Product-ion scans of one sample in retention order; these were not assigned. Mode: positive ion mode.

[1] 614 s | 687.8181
    175.1352 1000
    685.2155 970
    117.0947 818
    447.2956 794
    505.3343 743
    685.4628 695
    108.0894 672
    684.9664 654
    99.0840 605
    621.4253 596
    115.0787 566
    389.2521 562
    438.2868 495
    563.3760 487
    679.4613 465
    157.1248 465
    233.1773 461
    87.0475 459
    468.3016 428
    133.0886 385
    391.2345 383
    433.2792 381
    439.2813 350
    685.7107 350
    497.3237 329
    623.4043 325
    681.4438 324
    313.2018 320

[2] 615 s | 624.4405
    622.0310 1000
    447.2950 219
    621.4228 177
    117.0939 162
    563.3779 160
    505.3351 156
    175.1363 155
    389.2528 145
    433.2787 115
    540.0102 113
    622.4231 108
    375.2344 107
    157.1255 100
    549.3643 97
    313.2013 96
    467.3104 93

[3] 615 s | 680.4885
    117.0943 1000
    439.2827 867
    447.2933 825
    389.2512 767
    410.2601 734
    438.2906 691
    497.3221 661
    468.3029 632
    409.2681 578
    381.2389 563
    475.3089 552
    505.3356 514
    380.2476 510
    677.4481 509
    175.1357 499
    504.3290 491
    678.4500 486
    446.2859 464
    449.2734 429
    417.2661 426
    467.3113 415
    177.1145 407
    115.0790 405
    133.0898 392
    677.7864 387
    563.3750 381
    402.2616 376
    157.1252 375

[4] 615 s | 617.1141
    447.2945 1000
    431.2817 869
    433.2796 735
    389.2537 726
    460.3028 700
    438.2880 677
    402.2628 664
    117.0952 633
    175.1368 553
    489.3211 544
    375.2381 534
    467.3126 520
    409.2680 519
    373.2415 473
    505.3351 470
    431.7852 452
    380.2469 432
    409.7727 409
    460.8089 377
    313.2011 366
    491.3203 364
    467.8126 332
    371.2437 323
    547.3672 321
    402.7632 315
    563.3810 307
    351.2277 304
    518.3461 297

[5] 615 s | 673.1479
    671.4431 1000
    117.0944 960
    175.1353 736
    389.2538 575
    505.3352 561
    99.0838 544
    87.0484 539
    447.2956 457
    108.0901 454
    157.1254 423
    621.4188 409
    115.0782 358
    563.3766 343
    137.1098 339
    233.1777 321
    405.2492 316
    446.2902 308
    449.2726 286
    166.1312 282
    391.2330 275
    133.0891 263
    186.1284 260
    409.2709 257
    331.2130 240
    491.3213 236
    507.3199 225
    81.0353 219

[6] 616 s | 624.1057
    622.0292 1000
    621.4187 215
    447.2931 171
    389.2523 165
    117.0941 132
    375.2369 119
    491.3218 117
    505.3328 111
    607.4000 106
    540.0079 103
    433.2768 102
    431.2797 97
    549.3643 92

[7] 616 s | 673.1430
    671.4418 1000
    447.2932 764
    117.0941 634
    175.1353 617
    563.3771 511
    505.3343 476
    389.2538 468
    108.0891 463
    157.1248 427
    621.4203 399
    115.0783 334
    233.1762 330
    87.0485 329
    449.2736 321
    446.2889 317
    99.0837 306
    313.2008 304
    463.2910 272
    467.3094 262
    665.4492 262
    417.2664 251
    507.3172 244
    506.3376 231
    477.3009 226
    460.2974 224
    433.2812 223
    521.3334 220
    504.3271 218

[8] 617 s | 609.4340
    447.2940 1000
    117.0941 989
    157.1261 809
    175.1363 759
    389.2534 690
    108.0892 689
    233.1765 610
    505.3328 533
    563.3784 522
    115.0792 413
    331.2109 401
    87.0486 340
    433.2785 315
    371.2415 311
    137.1099 309
    496.3282 295
    409.2707 284
    186.1283 276
    81.0358 268
    313.2011 268
    438.2925 264
    448.2985 257
    491.3150 242
    166.1302 232
    429.2856 229

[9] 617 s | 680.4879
    117.0945 1000
    410.2606 976
    447.2948 893
    468.3015 850
    439.2804 849
    497.3215 795
    389.2544 769
    381.2386 760
    409.2696 681
    175.1366 668
    391.2315 620
    505.3330 606
    467.3101 571
    438.2875 532
    526.3445 506
    380.2479 495
    563.3779 488
    333.1917 480
    352.2189 478
    439.7808 468
    497.8226 462
    449.2738 461
    555.3638 455
    313.2019 451
    678.4504 417
    468.8012 396
    621.4206 392
    677.4498 392

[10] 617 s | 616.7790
    447.2941 1000
    433.2806 799
    117.0947 741
    402.2604 736
    460.3005 735
    409.2698 715
    373.2429 689
    389.2511 665
    431.2796 655
    438.2914 642
    489.3199 641
    375.2349 610
    505.3353 579
    467.3112 546
    380.2484 516
    175.1355 493
    351.2268 454
    518.3462 426
    438.7906 417
    402.7609 415
    331.2106 398
    409.7723 373
    460.8020 369
    431.7829 346
    313.1986 324
    371.2405 324
    607.4034 314
    491.3163 313

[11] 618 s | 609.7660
    447.2956 1000
    117.0945 645
    505.3347 627
    389.2523 615
    563.3767 575
    175.1352 506
    108.0893 406
    331.2121 358
    87.0481 334
    157.1250 326
    409.2716 314
    115.0779 306
    438.2892 298
    233.1769 296
    467.3109 281
    448.2946 264
    371.2394 243
    99.0845 243
    313.1983 214
    380.2488 212

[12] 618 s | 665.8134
    663.2001 1000
    663.4467 954
    662.9482 713
    663.7019 430
    447.2926 350
    438.2892 343
    117.0945 329
    475.3094 326
    389.2513 322
    446.2884 317
    504.3297 291
    417.2682 284
    409.2669 262
    663.9454 260
    175.1349 248
    405.2455 236
    505.3371 229
    380.2492 218
    463.2887 199
    467.3097 199
    388.2418 193
    424.2741 192
    533.3517 185
    115.0788 177
    663.1068 169
    563.3795 159
    359.2258 154
    313.2012 152

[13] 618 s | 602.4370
    447.2943 1000
    409.2700 806
    438.2904 770
    389.2508 721
    117.0942 645
    380.2478 613
    505.3356 605
    467.3090 591
    351.2281 478
    409.7680 404
    496.3308 367
    313.2005 361
    467.8123 357
    175.1364 342
    563.3789 321
    371.2432 319
    331.2090 288
    496.8323 283
    186.1266 272
    380.7487 269
    438.7894 229
    525.3533 211
    342.2212 204
    233.1780 199
    390.2543 196
    445.2763 179
    448.2951 177
    466.3047 176

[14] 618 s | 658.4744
    117.0947 1000
    447.2949 901
    108.0891 879
    175.1362 835
    505.3357 784
    389.2524 733
    621.4174 651
    115.0782 600
    157.1258 584
    99.0835 570
    87.0479 543
    137.1090 491
    405.2495 458
    233.1783 448
    521.3301 415
    563.3840 411
    463.2868 403
    331.2094 375
    380.2488 352
    409.2646 339
    347.2072 330
    482.3193 308
    419.2613 306
    371.2415 300
    438.2956 299
    429.2819 290
    157.1114 289
    579.3689 279

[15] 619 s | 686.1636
    682.7906 1000
    683.1257 644
    682.4570 576
    683.4609 287
    447.2932 204
    563.3770 195
    679.4618 184
    117.0939 168
    621.4220 156
    505.3355 148
    389.2517 137
    497.3245 133
    410.2576 129
    468.3006 120
    439.2783 111
    175.1358 107
    681.4422 104
    682.7052 102
    409.2677 100
    683.7903 91
    438.2893 88
    526.3387 85
    391.2332 83
    410.7642 83
    380.2462 82

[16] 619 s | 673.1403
    447.2932 1000
    389.2527 686
    117.0948 663
    505.3372 609
    563.3774 560
    446.2880 552
    409.2683 549
    175.1371 542
    671.4390 526
    621.4195 503
    475.3066 447
    417.2668 432
    438.2882 391
    504.3290 391
    99.0842 388
    157.1251 387
    467.3117 381

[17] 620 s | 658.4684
    117.0947 1000
    447.2925 936
    505.3355 837
    175.1358 741
    563.3795 720
    87.0489 673
    108.0904 661
    389.2531 653
    157.1258 650
    99.0835 625
    621.4218 601
    115.0792 510
    137.1110 445
    233.1760 434
    405.2480 415
    186.1279 393
    419.2615 382
    651.4342 362
    453.2938 348
    395.2538 343
    347.2043 339
    463.2917 328
    371.2409 322
    409.2684 316
    438.2912 312
    380.2500 299
    467.3101 292
    313.2005 290

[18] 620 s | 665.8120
    663.2028 1000
    663.4478 972
    662.9528 808
    447.2939 653
    663.6993 563
    446.2881 555
    475.3072 486
    417.2666 485
    389.2531 479
    504.3305 411
    380.2491 403
    388.2459 400
    409.2685 391
    467.3094 369
    117.0943 354
    505.3322 347
    438.2908 321
    175.1364 304
    663.9501 302
    359.2229 288
    563.3800 281
    496.3332 280
    405.2476 265
    313.2009 261
    463.2883 252
    438.7943 251
    533.3519 248
    417.7708 240

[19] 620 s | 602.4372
    447.2954 1000
    389.2521 992
    438.2898 844
    409.2701 789
    467.3113 782
    380.2481 732
    351.2292 588
    505.3338 583
    496.3336 575
    467.8127 423
    409.7715 418
    438.7917 418
    563.3810 392
    371.2426 365
    175.1355 365
    313.2014 361
    117.0940 340
    380.7499 333
    331.2121 298
    448.2971 298
    496.8346 279
    525.3546 269
    186.1257 257
    351.7282 213
    429.2863 206
    342.2235 204
    390.2539 201
    503.3197 188

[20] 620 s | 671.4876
    668.1160 1000
    668.4536 940
    447.2952 876
    175.1358 745
    117.0950 692
    505.3367 651
    389.2530 617
    563.3765 553
    668.7866 543
    621.4211 525
    446.2879 482
    667.7792 471
    405.2478 434
    463.2879 432
    388.2464 425
    637.4142 404
    475.3108 396
    409.2669 375
    417.2657 370
    99.0836 332
    438.2880 308
    467.3075 297
    157.1252 297
    115.0790 294

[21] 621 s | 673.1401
    505.3346 1000
    621.4176 989
    389.2522 841
    447.2942 740
    117.0946 713
    475.3051 665
    563.3734 612
    446.2876 600
    463.2896 595
    504.3249 560
    637.4118 536
    409.2666 534
    417.2675 499
    175.1360 497
    388.2447 479
    233.1761 475
    671.4359 456
    99.0841 455
    157.1246 448

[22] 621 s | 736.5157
    117.0939 1000
    732.9960 973
    447.2947 673
    133.0885 644
    99.0840 598
    733.2441 595
    157.1241 485
    175.1353 461
    721.4882 452
    505.3367 450
    607.4034 440
    733.4888 439
    115.0786 423
    721.8297 414
    687.4659 406
    497.3156 386
    697.4573 374

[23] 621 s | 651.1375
    649.4241 1000
    453.2943 870
    424.2736 848
    395.2510 792
    482.3163 763
    389.2533 711
    419.2629 685
    409.2690 676
    447.2938 656
    117.0943 600
    380.2483 558
    511.3357 529
    477.3045 504
    505.3368 480
    563.3768 466
    366.2316 460
    453.7960 459
    467.3106 445
    438.2883 427
    402.2613 412
    496.3305 410
    540.3624 408
    361.2216 387
    395.7545 384
    424.7752 370
    157.1245 368
    175.1375 333
    366.7347 328

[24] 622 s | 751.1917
    447.2884 1000
    736.4930 804
    737.4988 775
    505.3269 683
    563.3745 682
    117.0930 680
    736.1673 678
    621.4084 602
    115.0789 595
    389.2509 570
    87.0481 544
    679.4562 541
    175.1370 490
    418.2579 472
    736.8323 434
    108.0891 426
    476.3022 396
    157.1246 392
    133.0893 382
    438.2849 380
    534.3386 379
    721.4932 360
    99.0834 328
    380.2463 325
    506.3403 322
    409.2658 310
    721.8255 310
    177.1133 305

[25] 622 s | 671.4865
    668.1164 1000
    668.4510 608
    447.2939 400
    668.7826 317
    667.7776 309
    389.2536 275
    505.3330 264
    563.3786 216
    117.0937 212
    621.4237 211
    669.1178 192
    175.1366 186
    417.2658 181
    388.2493 176
    637.4194 166
    409.2675 157
    133.0885 154
    405.2460 143
    475.3098 141
    504.3296 141
    87.0486 126
    467.3114 124
    496.3262 122

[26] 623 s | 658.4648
    447.2945 1000
    389.2523 908
    117.0946 837
    621.4184 736
    563.3797 652
    175.1360 640
    505.3356 613
    438.2885 594
    409.2685 583
    361.2204 567
    395.2527 557
    482.3157 543
    651.4274 525
    424.2721 497
    380.2475 490

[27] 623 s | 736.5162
    721.8201 1000
    732.9940 965
    721.4863 956
    733.2466 883
    563.3775 806
    175.1351 789
    133.0892 786
    157.1231 762
    447.2910 729
    117.0943 718
    454.2838 671
    389.2544 615
    425.2625 610
    512.3297 588
    505.3304 583
    733.4957 572
    115.0781 558
    679.4641 517
    99.0840 513
    658.4447 489
    483.3037 483
    722.1532 469
    621.4120 461

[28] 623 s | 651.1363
    424.2729 1000
    649.4249 845
    453.2946 801
    482.3146 793
    409.2685 766
    419.2621 747
    447.2918 693
    361.2206 687
    438.2885 677
    389.2504 674
    395.2534 638
    117.0948 637
    467.3077 614
    511.3348 610
    380.2459 570
    505.3329 567
    477.3023 518
    496.3310 502
    482.8153 492
    175.1354 486
    366.2311 462
    453.7956 462
    395.7542 443
    431.2827 418
    540.3576 406
    313.1992 404
    351.2256 395
    424.7717 374

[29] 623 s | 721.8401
    117.0928 1000
    719.4803 820
    175.1351 810
    115.0785 756
    157.1253 753
    447.2931 710
    99.0840 699
    233.1762 693
    621.4168 652
    505.3350 612
    563.3778 586
    133.0892 560
    453.2978 509

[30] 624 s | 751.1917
    736.1624 1000
    736.4891 720
    505.3309 650
    117.0946 611
    389.2484 583
    563.3713 558
    737.5005 537
    175.1343 520
    736.8334 461
    447.2852 442
    721.8228 419
    679.4504 415
    621.4104 404
    409.2649 352
    721.4874 351
    747.5007 337
    476.2989 296
    534.3464 289
    349.1846 276
    313.2010 273
    438.2820 254
    650.4266 253
    380.2458 251
    563.8608 251
    505.8238 237
    186.1284 227
    496.3318 225
    157.1230 223

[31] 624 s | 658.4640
    117.0948 1000
    447.2952 961
    389.2513 829
    505.3370 816
    621.4208 740
    563.3795 678
    651.4306 671
    175.1346 583
    424.2749 573

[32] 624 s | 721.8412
    117.0948 1000
    175.1372 814
    133.0885 671
    505.3376 648
    447.2929 629
    679.4626 590
    719.4758 577
    99.0844 516
    157.1256 508
    621.4135 498
    380.2454 469
    461.2934 455
    491.3198 443
    563.3806 438
    233.1771 433
    490.3156 426
    389.2507 420

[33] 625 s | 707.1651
    117.0939 1000
    175.1359 975
    389.2521 609
    233.1780 602
    447.2915 599
    419.2627 568
    99.0841 566
    505.3344 495
    453.2911 453
    115.0785 439
    157.1230 437
    424.2741 429
    87.0480 424
    108.0891 386
    679.4568 377
    482.3148 375
    621.4186 375
    687.8008 374
    81.0348 348
    705.4960 343
    658.4512 341
    477.3054 336
    593.3856 336
    133.0884 330
    405.2482 320
    491.3170 320
    137.1095 306

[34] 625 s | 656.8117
    447.2939 1000
    653.4398 824
    505.3391 688
    621.4195 612
    409.2676 591
    117.0939 585
    175.1361 582
    389.2531 580
    653.7766 533
    453.2926 532
    651.4302 509
    511.3365 504
    563.3782 504
    424.2714 474
    477.3066 427
    419.2629 390
    395.2531 384
    654.4419 384
    366.2349 358
    654.1118 356
    313.1994 349
    467.3024 349
    482.3169 340
    653.6935 335
    593.3846 328
    496.3339 323

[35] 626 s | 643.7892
    641.1837 1000
    641.4388 798
    640.9329 731
    641.6862 517
    447.2948 508
    505.3367 446
    389.2544 428
    621.4161 379
    117.0942 369
    491.3203 343
    175.1360 316
    433.2773 311
    563.3786 305
    641.9312 293
    431.2836 292
    99.0845 289
    375.2361 278
    460.3036 267
    87.0487 256
    380.2476 252
    233.1775 250
    607.4016 243
    438.2900 229
    402.2626 227
    496.3325 223
    157.1252 210

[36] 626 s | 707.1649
    117.0947 1000
    175.1362 941
    447.2928 866
    157.1263 600
    410.2579 599
    389.2545 588
    563.3754 576
    621.4229 555
    505.3357 550
    409.2701 546
    115.0789 530
    679.4617 524
    439.2817 492
    417.2664 466
    460.3051 446
    438.2851 427
    373.2398 426
    475.3096 426
    99.0849 409
    108.0896 404
    233.1775 395

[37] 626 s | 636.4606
    389.2529 1000
    431.2827 942
    438.2901 938
    117.0945 902
    460.3027 850
    402.2612 813
    447.2968 797
    489.3236 749
    409.2685 740
    433.2785 725
    375.2379 650
    467.3121 650
    175.1355 622
    373.2403 610
    380.2489 541
    491.3220 477
    460.8038 472
    402.7659 449
    489.8253 449
    431.7849 444
    496.3334 435
    525.3570 417
    505.3386 411
    115.0784 400
    313.2011 399
    351.2285 396
    438.7909 393
    344.2219 391

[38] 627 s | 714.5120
    710.9842 1000
    461.2953 934
    432.2717 808
    658.4487 745
    519.3362 727
    447.2927 683
    658.1108 651
    692.4724 646
    117.0945 632
    548.3575 603
    711.4786 586
    175.1356 585
    711.2333 575
    692.1395 542
    490.3126 539
    133.0887 524
    438.2904 523
    505.3347 460
    409.2727 448
    389.2498 443
    658.7817 439
    403.2514 438
    461.7961 416
    467.3132 413
    577.3772 408
    496.3288 405
    659.1145 392
    380.2480 390

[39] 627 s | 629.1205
    627.4172 1000
    117.0943 598
    447.2951 542
    505.3346 513
    563.3779 503
    175.1357 498
    389.2518 470
    157.1260 435
    108.0890 424
    115.0792 394
    87.0486 374
    621.4194 369
    137.1108 366
    233.1763 315
    99.0840 281
    409.2697 256
    438.2940 230
    186.1278 225
    467.3096 212
    433.2812 200
    166.1320 192
    375.2389 192
    487.3279 182
    331.2102 168
    467.8138 166
    390.2587 164
    313.1978 161
    496.3334 153

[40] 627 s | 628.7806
    117.0941 1000
    175.1363 799
    447.2946 798
    389.2506 771
    621.4155 730
    108.0891 633
    563.3793 584
    505.3357 580
    157.1253 558
    115.0796 525
    233.1756 512
    99.0831 458
    467.3100 423
    409.2706 412
    438.2888 394
    371.2408 368
    137.1086 358
    87.0466 353
    186.1263 334
    433.2776 334
    166.1311 331
    380.2490 329
    331.2102 314
    255.1563 257
    491.3165 257
    525.3544 256
    429.2832 246

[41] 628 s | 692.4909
    688.9650 1000
    117.0939 599
    689.2172 589
    175.1354 542
    447.2936 435
    689.4678 382
    157.1238 379
    115.0789 311
    621.4172 301
    505.3312 299
    389.2538 293
    563.3743 293
    108.0893 282
    679.4672 268
    405.2480 265
    424.2715 255
    233.1759 243
    438.2875 242
    688.7107 230
    433.2784 219
    388.2447 211
    489.3198 199
    313.2006 195
    460.2942 187
    467.3101 187
    689.7170 186
    137.1077 184
    665.4459 180

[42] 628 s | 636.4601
    447.2921 1000
    431.2824 812
    460.3030 797
    409.2675 746
    402.2618 695
    389.2522 661
    467.3101 644
    438.2886 643
    433.2782 626
    117.0945 587
    380.2451 569
    496.3292 503
    489.3205 489
    373.2394 485
    375.2366 459
    351.2261 425
    175.1355 401
    491.3192 391
    505.3365 386
    518.3424 369
    563.3762 366
    431.7854 342
    409.7727 329
    489.8247 323
    438.7892 316
    460.8043 306
    233.1777 294
    525.3514 289

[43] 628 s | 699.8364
    643.7704 1000
    447.2928 862
    410.2594 799
    439.2801 788
    117.0940 757
    643.4360 753
    468.3007 740
    497.3203 623
    697.4573 615
    381.2378 608
    438.2857 585
    409.2658 556
    389.2486 528
    526.3422 488
    563.3788 481
    391.2293 445
    644.1048 443
    175.1353 442
    446.2870 421
    496.3257 415
    233.1750 410
    467.3050 409
    505.3326 408
    177.1153 405
    525.3459 378
    417.2635 370
    555.3621 362
    449.2741 343

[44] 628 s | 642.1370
    447.2934 1000
    505.3336 903
    389.2511 845
    175.1352 678
    638.6651 678
    433.2765 676
    621.4165 654
    549.3646 634
    117.0947 617
    489.3213 544
    563.3746 518
    491.3185 505
    460.3010 502
    438.2896 497
    313.1997 474
    402.2604 468
    375.2382 434
    638.9157 434
    431.7847 430
    431.2780 427
    380.2457 420
    115.0777 419
    409.2680 413

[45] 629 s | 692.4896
    688.9613 1000
    689.2141 790
    679.4579 593
    389.2496 548
    175.1343 545
    689.4677 528
    505.3304 478
    117.0934 458
    447.2907 419
    563.3706 379
    409.2650 372
    621.4150 372
    417.2643 365
    438.2855 359
    637.4119 343
    108.0879 327
    463.2831 301
    446.2847 300
    115.0770 296
    405.2456 292
    431.2779 282
    157.1254 269
    331.2090 268
    533.3465 268
    99.0841 264

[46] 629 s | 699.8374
    643.7700 1000
    439.2785 963
    447.2896 946
    410.2556 923
    468.3011 841
    526.3418 788
    643.4304 773
    409.2640 745
    175.1341 721
    497.3190 721
    381.2371 704
    389.2493 701
    438.2841 689
    505.3311 624
    467.3074 612
    380.2455 589
    677.4509 552
    117.0934 551
    391.2296 538
    697.4543 519
    496.3274 501
    177.1169 471
    449.2729 455
    468.8002 442
    677.7916 432
    115.0786 413
    410.7590 413
    555.3607 410

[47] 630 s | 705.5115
    702.1339 1000
    702.4669 668
    701.7990 517
    702.8004 377
    447.2906 245
    621.4157 230
    175.1352 228
    117.0937 203
    389.2482 196
    505.3318 188
    563.3724 160
    679.4594 160
    410.2570 156
    681.4368 156
    497.3156 145
    467.3090 139
    496.3309 134
    526.3382 131
    409.2617 123
    439.2800 123
    449.2715 120
    233.1742 119
    468.2932 118
    703.1360 117
    438.2862 114
    157.1243 113
    623.3993 111
    380.2440 110

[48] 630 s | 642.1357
    447.2900 1000
    607.4015 720
    433.2745 701
    431.2740 672
    563.3754 672
    505.3310 668
    621.4146 631
    389.2498 583
    117.0934 573
    491.3175 529
    409.2647 524
    438.2864 518
    402.2589 513
    639.0956 505
    489.3141 484
    375.2383 463
    638.6675 441

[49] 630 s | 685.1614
    446.2834 1000
    447.2896 856
    389.2470 839
    438.2879 833
    417.2634 815
    504.3249 785
    475.3055 749
    175.1343 674
    409.2675 664
    431.2793 651
    117.0941 628
    388.2447 614
    380.2466 613
    533.3450 562
    405.2447 549
    467.3122 545
    446.7871 502
    453.2911 499
    395.2494 481
    505.3314 456
    563.3694 441
    313.1995 434
    562.3708 417
    475.8074 411
    424.2746 396
    417.7618 385
    496.3252 378
    371.2393 366

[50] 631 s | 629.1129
    447.2917 1000
    505.3322 803
    389.2518 782
    621.4178 756
    563.3762 707
    117.0937 655
    409.2670 466
    438.2881 426
    467.3085 365
    496.3298 347
    380.2455 342
    175.1354 324

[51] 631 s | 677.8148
    675.4411 1000
    675.1956 879
    674.9420 839
    175.1353 646
    117.0949 552
    675.6964 523
    447.2934 402
    389.2506 365
    108.0882 358
    505.3381 347
    115.0791 343
    563.3779 323
    99.0840 310
    186.1272 292
    621.4146 283
    87.0479 262
    658.4451 252
    676.1951 236
    675.9484 235
    157.1231 226
    438.2903 225
    477.2990 225
    419.2613 209
    593.3848 205
    371.2430 205
    424.2712 187
    651.4275 186
    331.2104 185

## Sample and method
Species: Mus musculus
Mass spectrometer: impact
Treatment: uninfected control
Time: day 14 post-infection
Extract: 50% methanol
Infection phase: post
Method: LC-MS C18 positive ESI, maXis Impact
Material: feces
Health: healthy
Latitude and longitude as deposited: 32.84 N, 117.26 W
